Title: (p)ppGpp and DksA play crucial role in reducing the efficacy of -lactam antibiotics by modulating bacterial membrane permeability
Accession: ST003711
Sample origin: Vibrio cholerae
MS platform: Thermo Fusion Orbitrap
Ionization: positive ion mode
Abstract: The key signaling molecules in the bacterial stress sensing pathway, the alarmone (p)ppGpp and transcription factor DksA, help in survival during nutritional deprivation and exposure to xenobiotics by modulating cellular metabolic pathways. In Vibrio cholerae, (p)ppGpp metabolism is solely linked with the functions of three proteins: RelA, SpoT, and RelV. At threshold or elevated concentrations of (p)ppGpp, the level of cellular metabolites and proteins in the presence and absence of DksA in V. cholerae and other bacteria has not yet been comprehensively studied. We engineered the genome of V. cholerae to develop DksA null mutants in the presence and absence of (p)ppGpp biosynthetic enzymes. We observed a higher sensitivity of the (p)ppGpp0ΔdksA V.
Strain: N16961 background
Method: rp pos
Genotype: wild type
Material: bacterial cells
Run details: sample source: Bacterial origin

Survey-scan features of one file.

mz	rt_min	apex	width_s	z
88.991	10.34	1.3e4	81	-
732.517	10.34	1.1e4	14	-
401.287	10.37	4.6e4	9	-
256.300	10.37	4.5e4	7	-
445.314	10.37	4.2e4	7	-
440.358	10.37	4.2e4	9	-
396.332	10.37	3.1e4	9	-
444.405	10.37	3.0e4	14	-
463.841	10.37	2.9e4	11	-
652.455	10.37	2.8e4	11	-
303.196	10.37	2.7e4	43	-
726.468	10.37	2.6e4	11	-
325.177	10.37	2.5e4	41	-
335.279	10.37	2.0e4	14	-
305.245	10.37	1.9e4	9	-
307.227	10.37	1.6e4	27	-
735.191	10.37	1.5e4	14	-
193.120	10.37	1.2e4	14	-
141.164	10.37	1.2e4	11	-
484.385	10.40	4.6e4	11	-
616.463	10.40	4.3e4	11	-
489.340	10.40	3.7e4	9	-
451.805	10.40	3.4e4	7	-
577.392	10.40	3.3e4	9	-
660.489	10.40	3.1e4	11	-
533.366	10.40	2.8e4	11	-
429.792	10.40	2.8e4	7	-
621.419	10.40	2.6e4	7	-
523.657	10.40	2.5e4	9	-
763.450	10.40	2.5e4	18	1
704.513	10.40	2.3e4	11	-
665.445	10.40	2.3e4	7	-
364.854	10.40	1.7e4	18	-
421.329	10.40	1.5e4	14	-
263.201	10.40	1.2e4	16	-
395.241	10.43	3.4e4	14	-
393.297	10.43	3.2e4	23	-
407.779	10.43	3.1e4	7	-
473.818	10.43	2.5e4	7	-
625.335	10.43	2.1e4	18	-
